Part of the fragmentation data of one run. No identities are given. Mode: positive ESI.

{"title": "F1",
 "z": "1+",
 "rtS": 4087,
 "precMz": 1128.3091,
 "data": [[430.087, 117], [429.086, 149], [418.993, 89], [416.036, 96], [415.034, 213], [400.983, 158], [360.027, 340], [359.027, 813], [356.069, 431], [355.068, 999], [344.975, 149], [342.017, 185], [341.016, 525], [300.062, 230], [299.060, 704], [286.008, 116], [285.008, 412], [282.051, 156], [281.050, 539], [266.997, 79], [240.093, 97], [239.094, 470], [226.042, 144], [225.042, 692], [222.084, 200], [221.083, 905], [167.054, 180], [149.044, 824]]}

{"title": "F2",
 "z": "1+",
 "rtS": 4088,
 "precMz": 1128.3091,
 "data": [[474.999, 45], [429.087, 202], [418.992, 95], [415.035, 246], [400.983, 147], [359.027, 835], [355.068, 999], [344.975, 169], [341.016, 492], [299.060, 775], [295.101, 44], [285.008, 421], [281.050, 558], [266.997, 61], [239.094, 467], [225.042, 651], [221.083, 844], [167.054, 156], [149.044, 699], [147.065, 43]]}

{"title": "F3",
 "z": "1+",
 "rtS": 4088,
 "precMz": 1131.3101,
 "data": [[429.089, 146], [416.034, 170], [361.023, 408], [360.027, 459], [359.026, 743], [357.065, 459], [356.068, 599], [355.067, 807], [343.015, 155], [342.017, 261], [341.015, 347], [301.057, 242], [300.061, 361], [299.060, 783], [286.007, 169], [285.008, 507], [282.049, 272], [281.049, 621], [240.094, 186], [239.093, 564], [226.042, 196], [225.041, 800], [223.080, 209], [222.083, 356], [221.083, 941], [167.054, 157], [150.043, 216], [149.044, 999]]}

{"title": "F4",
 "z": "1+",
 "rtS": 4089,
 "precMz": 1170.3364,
 "data": [[1154.152, 986], [1153.046, 566], [1141.266, 266], [1139.221, 262], [1136.206, 999], [1135.237, 392], [1110.898, 346], [1090.162, 374], [1082.964, 321], [1067.309, 191], [1054.387, 445], [1026.223, 207], [1018.207, 217], [1002.250, 172], [994.985, 266], [984.876, 256], [979.961, 159], [939.046, 445], [937.386, 224], [919.770, 532], [919.132, 342], [873.825, 197], [783.917, 138], [759.865, 163], [719.765, 753], [711.938, 219], [625.694, 380], [616.771, 153]]}

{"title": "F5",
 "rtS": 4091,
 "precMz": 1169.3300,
 "data": [[1169.343, 999], [1152.292, 297], [1151.258, 364], [1141.197, 108], [1138.323, 107], [1133.287, 237], [1129.682, 303], [1124.699, 210], [1110.027, 127], [1109.152, 120], [1106.943, 196], [1091.495, 109], [1082.809, 215], [1082.082, 228], [1065.568, 157], [1055.500, 135], [1047.846, 105], [993.114, 135], [945.250, 200], [890.856, 91], [839.961, 122], [805.682, 153], [744.653, 179], [585.617, 119], [563.561, 138], [547.579, 111], [520.635, 98], [222.765, 135]]}

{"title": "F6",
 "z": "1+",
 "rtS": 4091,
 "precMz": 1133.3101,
 "data": [[362.025, 266], [361.025, 519], [360.027, 486], [359.027, 536], [358.067, 352], [357.066, 649], [356.069, 482], [355.068, 598], [343.014, 406], [342.016, 279], [341.015, 330], [301.058, 456], [300.060, 414], [299.060, 731], [287.006, 229], [285.008, 384], [283.047, 334], [281.049, 388], [239.094, 443], [227.038, 272], [226.043, 229], [225.042, 571], [223.080, 378], [222.083, 357], [221.083, 865], [151.041, 325], [150.043, 208], [149.044, 999]]}

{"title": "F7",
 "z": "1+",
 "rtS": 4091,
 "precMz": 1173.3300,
 "data": [[1156.269, 999], [1128.991, 227], [1127.247, 299], [1092.102, 242], [1082.990, 422], [1054.849, 169], [1031.734, 476], [1018.022, 350], [1000.294, 242], [993.096, 120], [973.932, 283], [921.693, 388], [920.635, 800], [918.491, 258], [892.581, 422], [881.806, 94], [876.889, 264], [872.667, 484], [839.045, 166], [614.748, 186], [538.551, 279], [446.059, 102], [429.192, 208], [416.113, 123], [372.133, 97], [371.307, 120], [357.109, 152], [327.073, 92]]}

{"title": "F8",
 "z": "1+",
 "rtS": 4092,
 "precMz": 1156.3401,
 "data": [[1140.282, 862], [1138.908, 477], [1122.053, 392], [1112.469, 433], [1111.492, 262], [1099.063, 189], [1097.148, 271], [1091.899, 566], [1090.953, 155], [1071.197, 172], [1068.318, 384], [1053.293, 372], [1031.045, 230], [1025.082, 172], [997.235, 264], [857.204, 223], [855.083, 297], [850.812, 325], [837.819, 316], [722.693, 162], [565.255, 169], [543.664, 200], [527.411, 295], [430.175, 999], [429.118, 206], [355.058, 442], [341.056, 304], [249.258, 222]]}

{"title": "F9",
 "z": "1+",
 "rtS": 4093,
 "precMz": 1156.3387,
 "data": [[1156.346, 546], [1138.119, 308], [1122.968, 267], [1121.138, 491], [1120.184, 350], [1111.359, 410], [1110.273, 445], [1097.006, 467], [1095.080, 365], [1091.093, 257], [1089.149, 327], [1082.239, 272], [1068.458, 312], [1057.044, 352], [1037.044, 191], [986.438, 382], [974.862, 215], [870.031, 252], [837.859, 217], [819.743, 220], [768.477, 223], [742.933, 244], [563.212, 233], [541.719, 219], [429.140, 590], [355.130, 999], [267.118, 277], [265.202, 189]]}

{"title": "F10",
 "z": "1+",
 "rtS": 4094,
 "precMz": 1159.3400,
 "data": [[1142.497, 460], [1141.099, 999], [1131.289, 541], [1114.279, 619], [1069.046, 430], [980.137, 398], [976.798, 287], [910.011, 335], [908.891, 286], [907.789, 357], [905.531, 526], [903.939, 306], [887.885, 345], [810.956, 380], [801.478, 432], [792.951, 443], [784.384, 308], [767.773, 362], [754.600, 385], [728.531, 474], [590.541, 425], [575.357, 806], [548.312, 290], [506.514, 320], [430.090, 548], [357.100, 419], [355.253, 453], [344.036, 539]]}

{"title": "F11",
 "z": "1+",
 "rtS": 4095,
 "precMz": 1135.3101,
 "data": [[1118.324, 243], [1117.199, 142], [507.156, 273], [506.133, 220], [505.137, 237], [435.044, 152], [434.096, 416], [433.110, 737], [432.110, 966], [431.113, 999], [430.146, 448], [429.177, 240], [360.097, 142], [359.061, 497], [358.060, 610], [357.074, 853], [356.096, 427], [355.048, 483], [345.013, 228], [344.006, 295], [343.009, 414], [342.012, 233], [341.046, 210], [284.080, 193], [283.019, 349], [282.043, 177], [281.020, 221], [268.951, 139]]}

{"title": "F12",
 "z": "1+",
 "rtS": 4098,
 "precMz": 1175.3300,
 "data": [[1159.127, 337], [1157.816, 999], [1146.007, 165], [1129.908, 113], [1095.891, 157], [1095.269, 237], [1083.275, 101], [1082.370, 404], [1057.889, 280], [1001.667, 152], [985.929, 113], [977.140, 256], [922.452, 178], [900.308, 303], [879.620, 302], [826.657, 495], [767.640, 319], [731.820, 152], [621.909, 227], [617.650, 147], [502.453, 134], [430.281, 87], [357.008, 82], [356.065, 129], [355.100, 194], [325.003, 92], [293.021, 472], [283.182, 152]]}

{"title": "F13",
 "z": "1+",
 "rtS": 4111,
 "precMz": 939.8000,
 "data": [[922.805, 230], [921.856, 999], [897.887, 83], [896.249, 88], [894.851, 59], [881.807, 69], [879.732, 350], [877.852, 118], [851.903, 103], [800.348, 80], [693.489, 120], [683.637, 194], [671.594, 178], [661.475, 121], [659.660, 640], [658.714, 79], [657.522, 967], [641.399, 97], [624.578, 70], [623.523, 939], [621.407, 75], [609.551, 120], [601.589, 138], [599.478, 90], [577.564, 62], [576.675, 76], [549.714, 82], [335.178, 79]]}

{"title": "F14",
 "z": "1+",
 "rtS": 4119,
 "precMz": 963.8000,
 "data": [[946.863, 999], [945.888, 465], [928.962, 254], [927.997, 114], [918.276, 47], [905.997, 63], [904.834, 71], [903.951, 124], [844.024, 69], [801.667, 76], [707.679, 108], [694.008, 44], [665.612, 61], [661.589, 75], [648.585, 49], [643.711, 50], [635.624, 107], [631.667, 58], [623.735, 42], [618.642, 94], [617.803, 45], [603.499, 58], [602.677, 100], [601.765, 95], [599.631, 44], [575.849, 52], [573.477, 54], [545.562, 63]]}

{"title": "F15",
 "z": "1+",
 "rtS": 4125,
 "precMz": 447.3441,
 "data": [[431.167, 45], [307.207, 346], [289.110, 999], [148.966, 57], [141.092, 745], [99.104, 175], [85.114, 176]]}

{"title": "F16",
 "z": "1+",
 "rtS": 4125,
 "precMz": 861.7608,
 "data": [[844.805, 999], [843.789, 101], [826.794, 100], [604.721, 65], [603.589, 77], [602.622, 172], [601.628, 203], [600.726, 62], [590.575, 63], [589.493, 69], [588.552, 79], [587.580, 74], [577.514, 69], [576.668, 74], [575.600, 77], [574.637, 44], [565.555, 57], [564.590, 203], [563.537, 177], [562.498, 111], [561.591, 85], [523.600, 42]]}

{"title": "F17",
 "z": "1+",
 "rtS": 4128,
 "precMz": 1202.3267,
 "data": [[430.086, 97], [429.087, 120], [416.035, 133], [415.035, 300], [400.981, 89], [360.027, 322], [359.027, 895], [356.068, 288], [355.068, 849], [344.974, 175], [342.016, 172], [341.016, 524], [300.060, 243], [299.060, 852], [286.008, 91], [285.008, 442], [282.050, 176], [281.050, 700], [266.998, 95], [240.094, 109], [239.093, 533], [226.041, 144], [225.042, 838], [222.084, 187], [221.083, 999], [207.032, 81], [167.055, 208], [149.044, 958]]}

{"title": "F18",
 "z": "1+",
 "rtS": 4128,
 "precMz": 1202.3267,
 "data": [[475.001, 63], [429.087, 230], [418.993, 95], [415.035, 313], [400.982, 170], [359.027, 917], [355.068, 999], [344.975, 241], [341.016, 558], [326.964, 41], [299.060, 911], [295.101, 57], [285.008, 528], [281.050, 747], [266.998, 81], [239.094, 485], [225.042, 818], [221.083, 958], [209.010, 61], [207.031, 52], [167.054, 206], [149.044, 899], [147.065, 57]]}

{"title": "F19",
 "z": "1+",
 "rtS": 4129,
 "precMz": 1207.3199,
 "data": [[1190.329, 193], [1174.418, 381], [507.191, 217], [506.188, 508], [505.139, 700], [504.218, 236], [503.195, 195], [433.202, 276], [432.166, 727], [431.153, 999], [430.161, 701], [429.098, 523], [369.136, 131], [359.244, 151], [358.154, 241], [357.057, 770], [356.079, 652], [355.094, 657], [345.111, 127], [344.037, 192], [343.070, 455], [342.050, 356], [341.100, 319], [327.069, 295], [283.088, 427], [282.074, 279], [281.068, 514], [267.057, 206]]}

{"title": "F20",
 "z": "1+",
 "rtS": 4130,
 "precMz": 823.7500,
 "data": [[806.770, 411], [805.777, 159], [606.590, 85], [605.584, 59], [604.646, 40], [580.598, 48], [579.561, 83], [578.577, 594], [577.553, 699], [576.545, 302], [575.519, 66], [552.537, 684], [551.534, 935], [550.543, 999], [549.523, 795], [548.540, 396], [547.548, 77], [526.510, 179], [525.538, 289], [524.512, 489], [523.535, 424], [522.546, 259], [521.499, 70]]}

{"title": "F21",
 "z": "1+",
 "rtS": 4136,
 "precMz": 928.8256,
 "data": [[928.816, 999], [911.893, 9], [910.984, 18], [674.726, 20], [673.755, 8], [672.681, 94], [671.627, 27], [650.633, 15], [648.590, 178], [647.575, 88], [646.570, 140], [645.595, 58], [625.674, 9], [624.574, 171], [623.557, 95], [622.668, 12], [602.662, 11], [598.589, 45], [597.633, 38], [596.444, 11], [576.755, 10], [549.705, 8], [547.493, 7]]}

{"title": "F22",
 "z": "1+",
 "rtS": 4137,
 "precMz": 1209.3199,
 "data": [[1192.095, 464], [1176.342, 380], [1174.983, 196], [507.282, 559], [506.187, 403], [505.145, 452], [504.154, 242], [503.341, 148], [434.213, 229], [433.179, 394], [432.206, 545], [431.191, 911], [430.215, 269], [429.128, 326], [418.105, 144], [359.377, 186], [358.148, 535], [357.146, 999], [356.234, 224], [355.157, 416], [344.177, 246], [343.094, 275], [342.031, 215], [341.110, 180], [285.114, 226], [283.050, 380], [282.080, 295], [281.117, 312]]}

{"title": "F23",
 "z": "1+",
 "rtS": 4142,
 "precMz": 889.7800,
 "data": [[872.819, 999], [871.831, 175], [854.880, 190], [844.057, 43], [829.836, 46], [619.544, 79], [618.651, 199], [617.560, 92], [616.596, 120], [615.552, 40], [609.573, 72], [607.349, 42], [602.802, 65], [602.163, 61], [592.667, 103], [591.677, 117], [590.621, 156], [589.691, 101], [578.595, 70], [576.604, 87], [575.664, 50], [574.594, 51], [550.336, 60]]}

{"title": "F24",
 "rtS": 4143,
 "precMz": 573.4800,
 "data": [[555.533, 145], [517.533, 598], [499.522, 550], [481.538, 208], [337.307, 314], [335.286, 73], [319.293, 999], [317.309, 63], [311.320, 379], [301.296, 87], [293.263, 114], [263.286, 733], [245.213, 291], [237.257, 654], [235.219, 70], [219.250, 196], [189.175, 87], [177.162, 92], [175.146, 123], [163.142, 163], [161.130, 95], [149.145, 162], [147.109, 80], [137.115, 74], [135.095, 178], [133.069, 65], [123.121, 67], [121.106, 91]]}

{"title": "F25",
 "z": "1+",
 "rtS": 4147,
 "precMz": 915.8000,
 "data": [[899.449, 78], [898.819, 999], [897.854, 207], [897.179, 68], [880.942, 76], [857.001, 65], [855.772, 114], [659.613, 50], [649.591, 44], [635.598, 50], [618.620, 230], [617.635, 109], [616.674, 229], [615.578, 168], [604.608, 131], [603.682, 72], [602.577, 157], [601.624, 117], [600.687, 42], [575.623, 67], [574.438, 67]]}

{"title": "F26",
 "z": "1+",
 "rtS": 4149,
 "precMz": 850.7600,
 "data": [[833.809, 999], [833.011, 72], [815.881, 141], [623.685, 60], [605.582, 207], [604.571, 186], [603.719, 107], [602.556, 56], [597.602, 152], [595.522, 135], [580.576, 75], [579.552, 349], [578.623, 502], [577.537, 705], [576.516, 711], [575.536, 432], [574.606, 156], [571.588, 104], [569.553, 73], [553.581, 245], [552.518, 424], [551.550, 428], [550.503, 318], [549.598, 200], [548.559, 57]]}

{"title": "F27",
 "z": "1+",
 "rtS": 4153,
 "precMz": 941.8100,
 "data": [[924.901, 219], [923.834, 999], [907.847, 146], [907.175, 82], [906.007, 83], [899.514, 145], [896.758, 101], [882.960, 78], [881.748, 153], [879.982, 178], [709.465, 101], [703.747, 86], [686.556, 71], [685.621, 446], [670.869, 100], [661.694, 364], [659.614, 137], [658.638, 111], [623.903, 86], [614.693, 73], [613.932, 133], [609.808, 78], [603.748, 108], [601.458, 180], [599.724, 73], [576.686, 248], [530.520, 116], [493.464, 81]]}

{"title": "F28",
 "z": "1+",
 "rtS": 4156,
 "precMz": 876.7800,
 "data": [[859.797, 999], [858.762, 42], [841.826, 79], [621.521, 161], [605.574, 48], [604.545, 58], [603.655, 193], [602.564, 202], [601.550, 135], [600.572, 46], [599.560, 43], [597.586, 187], [595.496, 41], [580.595, 53], [579.559, 181], [578.560, 251], [577.548, 221], [576.564, 142], [575.544, 105]]}

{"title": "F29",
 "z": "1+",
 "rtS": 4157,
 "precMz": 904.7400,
 "data": [[625.584, 57], [624.591, 307], [623.642, 999], [622.730, 233], [621.723, 735], [601.702, 90], [599.710, 58]]}

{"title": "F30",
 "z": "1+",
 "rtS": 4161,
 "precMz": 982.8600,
 "data": [[966.126, 413], [965.035, 999], [964.158, 116], [941.208, 91], [938.035, 112], [926.173, 103], [924.993, 203], [923.850, 154], [922.784, 178], [908.188, 132], [852.687, 143], [726.728, 103], [702.740, 119], [700.752, 189], [698.705, 161], [683.773, 130], [654.717, 84], [604.980, 108], [603.633, 180], [602.722, 272], [601.565, 96], [600.640, 253], [599.734, 190], [577.637, 189], [575.651, 112], [560.501, 89], [505.275, 134], [429.061, 101]]}

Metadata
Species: Mus musculus
MS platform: LTQ Orbitrap Velos
Material: lung
Time: 1 days
Method: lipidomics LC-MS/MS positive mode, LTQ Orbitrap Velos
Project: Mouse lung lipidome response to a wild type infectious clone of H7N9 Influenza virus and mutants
